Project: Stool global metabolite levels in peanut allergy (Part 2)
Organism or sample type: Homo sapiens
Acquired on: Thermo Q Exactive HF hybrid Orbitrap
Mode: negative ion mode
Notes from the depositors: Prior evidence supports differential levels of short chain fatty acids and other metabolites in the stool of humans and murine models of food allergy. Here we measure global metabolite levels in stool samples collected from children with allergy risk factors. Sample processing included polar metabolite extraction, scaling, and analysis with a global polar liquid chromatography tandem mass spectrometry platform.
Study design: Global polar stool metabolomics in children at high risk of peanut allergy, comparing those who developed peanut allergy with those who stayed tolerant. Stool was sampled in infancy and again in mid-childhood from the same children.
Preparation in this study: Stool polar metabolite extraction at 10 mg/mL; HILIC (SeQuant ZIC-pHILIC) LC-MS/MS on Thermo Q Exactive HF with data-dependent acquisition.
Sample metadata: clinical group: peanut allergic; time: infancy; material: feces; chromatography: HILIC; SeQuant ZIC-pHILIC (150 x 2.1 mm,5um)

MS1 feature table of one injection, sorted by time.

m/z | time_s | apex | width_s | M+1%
101.0233 | 1479 | 5.4e4 | 12 | -
136.0760 | 1479 | 4.5e4 | 23 | -
96.9763 | 1479 | 4.5e4 | 24 | -
89.0383 | 1481 | 6.5e4 | 62 | -
91.0388 | 1485 | 7.6e4 | 44 | -
95.9791 | 1485 | 7.3e4 | 142 | -
129.0549 | 1486 | 4.8e4 | 67 | -
89.0079 | 1491 | 6.0e4 | 5 | -
101.0233 | 1497 | 4.9e4 | 19 | -
89.0388 | 1498 | 4.7e4 | 9 | -
89.0083 | 1499 | 6.2e4 | 12 | -
247.9116 | 1500 | 6.0e4 | 275 | -
117.0184 | 1503 | 5.2e4 | 60 | -
128.0345 | 1504 | 4.7e4 | 41 | -
89.0384 | 1505 | 6.6e4 | 9 | -
111.0191 | 1505 | 4.3e4 | 39 | -
101.0233 | 1507 | 5.9e4 | 45 | -
129.0549 | 1507 | 5.6e4 | 28 | -
394.8504 | 1509 | 4.4e4 | 85 | -
312.9015 | 1511 | 5.9e4 | 343 | -
136.0760 | 1513 | 4.3e4 | 29 | -
103.0390 | 1514 | 4.3e4 | 27 | -
151.0393 | 1516 | 4.5e4 | 67 | -
111.0190 | 1517 | 4.4e4 | 28 | -
140.9774 | 1517 | 4.3e4 | 11 | -
89.0386 | 1518 | 6.8e4 | 14 | -
300.8937 | 1518 | 5.3e4 | 82 | 19
89.0083 | 1524 | 7.0e4 | 25 | -
129.0548 | 1524 | 6.3e4 | 17 | -
117.0184 | 1524 | 4.8e4 | 15 | -
91.0388 | 1526 | 7.8e4 | 28 | -
344.8764 | 1528 | 5.0e4 | 37 | -
328.8789 | 1528 | 4.8e4 | 103 | -
92.0205 | 1530 | 7.7e4 | 631 | -
89.0078 | 1531 | 6.9e4 | 14 | -
89.0383 | 1531 | 6.5e4 | 9 | -
93.0178 | 1531 | 5.4e4 | 34 | -
101.0030 | 1534 | 4.4e4 | 13 | -
128.0344 | 1537 | 4.6e4 | 9 | -
129.0548 | 1540 | 5.4e4 | 38 | -
133.0862 | 1543 | 9.6e4 | 72 | -
117.0184 | 1543 | 4.7e4 | 19 | -
115.0755 | 1544 | 1.7e5 | 136 | 5
89.0082 | 1545 | 6.9e4 | 32 | -
101.0233 | 1546 | 6.2e4 | 22 | -
91.0388 | 1548 | 8.0e4 | 42 | -
95.9790 | 1550 | 7.1e4 | 55 | -
128.0344 | 1550 | 4.3e4 | 14 | -
130.0865 | 1553 | 1.9e5 | 68 | 5
75.0076 | 1554 | 4.7e4 | 16 | -
161.0448 | 1556 | 6.4e4 | 78 | -
93.0178 | 1556 | 4.4e4 | 15 | -
291.8949 | 1559 | 6.8e4 | 114 | -
105.9349 | 1561 | 4.6e4 | 37 | -
74.9896 | 1562 | 7.1e4 | 173 | -
101.0033 | 1562 | 5.4e4 | 14 | -
100.9666 | 1562 | 5.2e4 | 18 | -
336.8881 | 1563 | 7.5e4 | 100 | 27
161.0448 | 1563 | 5.9e4 | 16 | -
101.9798 | 1564 | 4.6e4 | 41 | -
117.0184 | 1566 | 5.6e4 | 34 | -
157.1227 | 1570 | 1.7e5 | 262 | 8
89.0079 | 1570 | 7.1e4 | 12 | -
103.0390 | 1570 | 4.7e4 | 30 | -
92.0333 | 1570 | 4.6e4 | 35 | -
334.8959 | 1571 | 2.0e5 | 46 | -
130.0865 | 1571 | 1.9e5 | 108 | -
96.9763 | 1571 | 4.7e4 | 19 | -
397.8586 | 1572 | 4.7e4 | 59 | -
156.9424 | 1574 | 3.1e5 | 240 | -
101.0026 | 1574 | 1.0e5 | 17 | -
89.0383 | 1574 | 7.3e4 | 18 | -
344.8767 | 1574 | 5.3e4 | 76 | -
145.0057 | 1574 | 4.6e4 | 23 | -
145.9781 | 1574 | 4.5e4 | 13 | -
101.0233 | 1575 | 5.8e4 | 11 | -
93.0178 | 1575 | 5.0e4 | 25 | -
136.0760 | 1575 | 4.6e4 | 45 | -
129.0549 | 1576 | 6.1e4 | 15 | -
124.0007 | 1576 | 5.7e4 | 12 | -
111.0189 | 1576 | 5.3e4 | 20 | -
103.0389 | 1576 | 5.1e4 | 22 | -
294.9033 | 1578 | 3.4e5 | 43 | -
140.9773 | 1578 | 2.1e5 | 27 | -
121.0286 | 1578 | 1.8e5 | 236 | -
347.8853 | 1578 | 1.8e5 | 36 | -
206.9493 | 1578 | 1.7e5 | 24 | -
96.9872 | 1578 | 1.6e5 | 22 | -
272.9215 | 1578 | 1.6e5 | 27 | 3
114.0551 | 1578 | 1.3e5 | 115 | -
133.0861 | 1578 | 1.0e5 | 45 | -
612.7962 | 1578 | 8.3e4 | 31 | 14
151.0393 | 1578 | 5.9e4 | 25 | -
409.8665 | 1578 | 5.9e4 | 49 | 22
389.8696 | 1578 | 5.3e4 | 78 | 24
484.8500 | 1578 | 5.2e4 | 41 | -
311.8910 | 1578 | 4.6e4 | 104 | -
128.0344 | 1578 | 4.4e4 | 21 | -
367.8814 | 1579 | 1.2e5 | 28 | 12
145.9828 | 1579 | 6.2e4 | 24 | -
105.9350 | 1579 | 4.4e4 | 18 | -
312.9137 | 1579 | 4.4e4 | 36 | -
102.0550 | 1580 | 4.6e4 | 19 | -
824.7247 | 1583 | 5.7e4 | 23 | -
89.0381 | 1584 | 7.1e4 | 6 | -
140.9648 | 1585 | 3.0e5 | 465 | -
440.8600 | 1585 | 8.3e4 | 37 | -
124.0007 | 1585 | 5.7e4 | 10 | -
84.9896 | 1585 | 5.0e4 | 32 | -
356.9037 | 1585 | 5.0e4 | 37 | -
111.0190 | 1585 | 5.0e4 | 11 | -
228.9573 | 1585 | 4.6e4 | 27 | -
222.9144 | 1586 | 1.1e5 | 458 | -
303.9023 | 1586 | 7.3e4 | 112 | -
101.9798 | 1586 | 5.6e4 | 24 | -
100.9664 | 1588 | 9.5e4 | 7 | -
89.0083 | 1588 | 7.6e4 | 6 | -
506.8317 | 1588 | 7.1e4 | 38 | -
117.0183 | 1588 | 4.5e4 | 13 | -
356.8843 | 1589 | 7.0e4 | 49 | 19
105.9350 | 1589 | 4.3e4 | 20 | -
101.0027 | 1590 | 1.0e5 | 11 | -
89.0386 | 1590 | 7.3e4 | 14 | -
250.9200 | 1590 | 6.0e4 | 114 | -
93.0178 | 1590 | 4.6e4 | 42 | -
364.8727 | 1591 | 4.7e4 | 52 | -
100.9659 | 1593 | 7.6e4 | 5 | -
283.9061 | 1593 | 5.5e4 | 121 | -
128.0344 | 1593 | 4.3e4 | 14 | -
101.0597 | 1594 | 9.2e4 | 20 | -
89.0079 | 1594 | 7.3e4 | 6 | -
101.0233 | 1595 | 5.3e4 | 15 | -
116.0708 | 1598 | 1.2e5 | 79 | -
101.0030 | 1598 | 5.9e4 | 26 | -
128.0344 | 1598 | 4.3e4 | 13 | -
89.0381 | 1600 | 6.0e4 | 8 | -
146.9652 | 1601 | 3.2e5 | 145 | -
166.0537 | 1601 | 6.6e4 | 20 | -
136.0760 | 1603 | 4.3e4 | 14 | -
134.9605 | 1604 | 7.6e4 | 12 | -
140.9776 | 1605 | 4.3e4 | 14 | -
111.0191 | 1607 | 5.1e4 | 18 | -
101.0233 | 1608 | 5.3e4 | 16 | -
89.0382 | 1611 | 6.1e4 | 5 | -
134.9603 | 1613 | 9.8e4 | 87 | -
91.0388 | 1613 | 8.4e4 | 26 | -
247.9114 | 1613 | 4.5e4 | 39 | -
87.0077 | 1615 | 7.0e4 | 320 | -
95.9791 | 1616 | 6.7e4 | 79 | -
166.0536 | 1617 | 8.3e4 | 48 | -
101.0233 | 1617 | 5.1e4 | 16 | -
91.0389 | 1621 | 6.9e4 | 12 | -
89.0388 | 1624 | 6.4e4 | 13 | -
89.0384 | 1628 | 6.6e4 | 9 | -
89.0078 | 1632 | 5.9e4 | 9 | -
89.0083 | 1636 | 6.5e4 | 6 | -
93.0178 | 1637 | 4.7e4 | 14 | -
91.0387 | 1638 | 7.0e4 | 10 | -
89.0384 | 1639 | 6.3e4 | 7 | -
89.0077 | 1639 | 4.8e4 | 4 | -
101.0233 | 1641 | 5.0e4 | 24 | -
115.0755 | 1642 | 1.3e5 | 7 | -
244.9055 | 1642 | 4.4e4 | 15 | -
117.0184 | 1642 | 4.3e4 | 17 | -
204.9127 | 1645 | 2.2e5 | 23 | -
118.9566 | 1645 | 6.7e4 | 7 | -
111.0190 | 1648 | 4.6e4 | 20 | -
89.0077 | 1648 | 4.4e4 | 10 | -
260.8795 | 1649 | 5.1e4 | 56 | -
103.0390 | 1649 | 4.3e4 | 25 | -
89.0387 | 1654 | 7.9e4 | 11 | -
101.0233 | 1656 | 5.4e4 | 31 | -
115.0392 | 1656 | 5.1e4 | 20 | -
162.9392 | 1656 | 4.8e4 | 53 | -
89.0077 | 1656 | 4.4e4 | 6 | -
128.0345 | 1656 | 4.3e4 | 32 | -
160.9109 | 1657 | 9.2e4 | 4 | -
91.0388 | 1657 | 7.3e4 | 31 | -
89.0380 | 1657 | 5.8e4 | 9 | -
74.9666 | 1657 | 5.5e4 | 7 | -
102.0550 | 1657 | 4.9e4 | 16 | -
156.9126 | 1657 | 4.4e4 | 11 | -
120.9715 | 1657 | 4.4e4 | 31 | -
117.9539 | 1658 | 5.1e4 | 23 | -
111.0190 | 1658 | 4.9e4 | 28 | -
129.0548 | 1660 | 6.5e4 | 39 | -
117.0185 | 1660 | 4.7e4 | 16 | -
161.0448 | 1661 | 5.8e4 | 110 | -
116.9354 | 1662 | 1.4e5 | 11 | -
160.9115 | 1662 | 1.2e5 | 9 | -
89.0080 | 1662 | 7.9e4 | 26 | -
166.0535 | 1662 | 7.7e4 | 16 | -
140.9781 | 1662 | 6.4e4 | 13 | -
161.9521 | 1664 | 1.6e5 | 18 | -
116.9809 | 1664 | 1.4e5 | 19 | -
160.9848 | 1664 | 1.3e5 | 21 | -
282.8873 | 1664 | 1.1e5 | 28 | -
177.9308 | 1664 | 1.0e5 | 21 | -
162.9528 | 1664 | 1.0e5 | 27 | -
244.9314 | 1664 | 6.4e4 | 30 | -
161.9440 | 1664 | 6.4e4 | 28 | -
74.9667 | 1664 | 5.8e4 | 15 | -
140.0040 | 1664 | 4.4e4 | 21 | -
115.0755 | 1665 | 1.4e5 | 44 | -
114.0551 | 1665 | 9.7e4 | 13 | -
374.7730 | 1665 | 5.0e4 | 19 | -
165.0402 | 1665 | 4.5e4 | 37 | -
172.9164 | 1666 | 3.1e5 | 34 | -
216.9153 | 1666 | 2.6e5 | 20 | -
119.0008 | 1666 | 1.1e5 | 26 | -
238.8848 | 1666 | 9.8e4 | 27 | 18
97.9827 | 1666 | 9.7e4 | 26 | -
242.8949 | 1666 | 9.4e4 | 23 | -
89.0393 | 1666 | 6.8e4 | 6 | -
420.7994 | 1666 | 6.8e4 | 30 | -
254.8714 | 1666 | 5.8e4 | 20 | -
358.7990 | 1666 | 5.1e4 | 31 | -
336.8173 | 1667 | 3.3e5 | 18 | 5
320.8431 | 1667 | 1.5e5 | 26 | -
436.7733 | 1667 | 1.1e5 | 19 | -
360.8617 | 1667 | 9.0e4 | 19 | -
254.8625 | 1667 | 8.1e4 | 30 | -
382.8434 | 1667 | 4.4e4 | 24 | -
200.9412 | 1669 | 1.6e5 | 36 | -
116.9818 | 1669 | 1.3e5 | 6 | -
276.8533 | 1669 | 1.1e5 | 27 | -
398.8176 | 1669 | 1.1e5 | 15 | -
292.8273 | 1669 | 9.6e4 | 19 | -
300.8595 | 1669 | 8.9e4 | 18 | -
89.0385 | 1669 | 7.5e4 | 5 | -
144.9536 | 1669 | 6.4e4 | 19 | -
151.0393 | 1669 | 5.4e4 | 25 | -
116.0708 | 1670 | 1.1e5 | 14 | -
222.8848 | 1670 | 1.1e5 | 27 | -
156.9128 | 1670 | 9.4e4 | 17 | -
93.0178 | 1671 | 5.0e4 | 29 | -
116.9355 | 1672 | 1.4e5 | 14 | -
158.9366 | 1672 | 5.9e4 | 30 | -
115.0391 | 1672 | 4.7e4 | 20 | -
103.0391 | 1674 | 4.4e4 | 56 | -
165.0402 | 1674 | 4.4e4 | 31 | -
128.0345 | 1674 | 4.2e4 | 30 | -
160.9122 | 1675 | 1.2e5 | 19 | -
89.0082 | 1676 | 7.9e4 | 8 | -
98.0237 | 1676 | 4.2e4 | 29 | -
96.9761 | 1677 | 4.5e4 | 9 | -
166.9569 | 1679 | 4.3e4 | 9 | -
117.0184 | 1681 | 4.6e4 | 17 | -
96.9763 | 1684 | 4.5e4 | 22 | -
122.9666 | 1687 | 5.0e4 | 19 | -
120.9714 | 1687 | 4.4e4 | 29 | -
101.0234 | 1689 | 5.4e4 | 17 | -
130.0865 | 1691 | 1.6e5 | 113 | -
91.0388 | 1692 | 8.0e4 | 27 | -
89.0079 | 1692 | 7.2e4 | 12 | -
89.0383 | 1695 | 7.2e4 | 17 | -
101.0234 | 1697 | 5.7e4 | 11 | -
114.0551 | 1698 | 1.1e5 | 76 | -
122.9666 | 1703 | 1.0e5 | 19 | -
140.9648 | 1704 | 1.3e5 | 17 | 8
93.0178 | 1704 | 4.4e4 | 8 | -
89.0082 | 1705 | 6.6e4 | 16 | -
138.9408 | 1706 | 4.6e4 | 9 | -
101.0233 | 1710 | 5.1e4 | 24 | -
121.0286 | 1712 | 1.4e5 | 5 | -
89.0084 | 1717 | 6.6e4 | 12 | -
129.0549 | 1729 | 4.8e4 | 44 | -
89.0385 | 1730 | 6.9e4 | 10 | -
121.0286 | 1736 | 1.7e5 | 69 | -
89.0083 | 1738 | 6.8e4 | 9 | -
101.0234 | 1743 | 4.8e4 | 45 | -
157.1227 | 1744 | 1.6e5 | 13 | -
91.0388 | 1748 | 9.0e4 | 79 | -
115.0755 | 1755 | 1.6e5 | 68 | -
89.0079 | 1755 | 6.7e4 | 20 | -
129.0549 | 1755 | 4.8e4 | 27 | -
101.0234 | 1757 | 4.4e4 | 15 | -
134.9604 | 1759 | 1.2e5 | 60 | -
114.0551 | 1760 | 9.1e4 | 19 | -
89.0083 | 1763 | 6.9e4 | 12 | -
115.0755 | 1764 | 1.4e5 | 32 | -
111.0190 | 1765 | 4.2e4 | 26 | -
101.0234 | 1767 | 4.9e4 | 8 | -
89.0382 | 1768 | 6.8e4 | 9 | -
93.0178 | 1771 | 4.6e4 | 30 | -
89.0384 | 1773 | 7.2e4 | 17 | -
93.0002 | 1780 | 9.6e4 | 396 | -
89.0078 | 1780 | 7.2e4 | 20 | -
120.9714 | 1780 | 4.6e4 | 16 | -
89.0388 | 1783 | 6.4e4 | 9 | -
89.0081 | 1787 | 7.2e4 | 5 | -
120.9714 | 1787 | 4.2e4 | 10 | -
89.0078 | 1793 | 5.3e4 | 11 | -
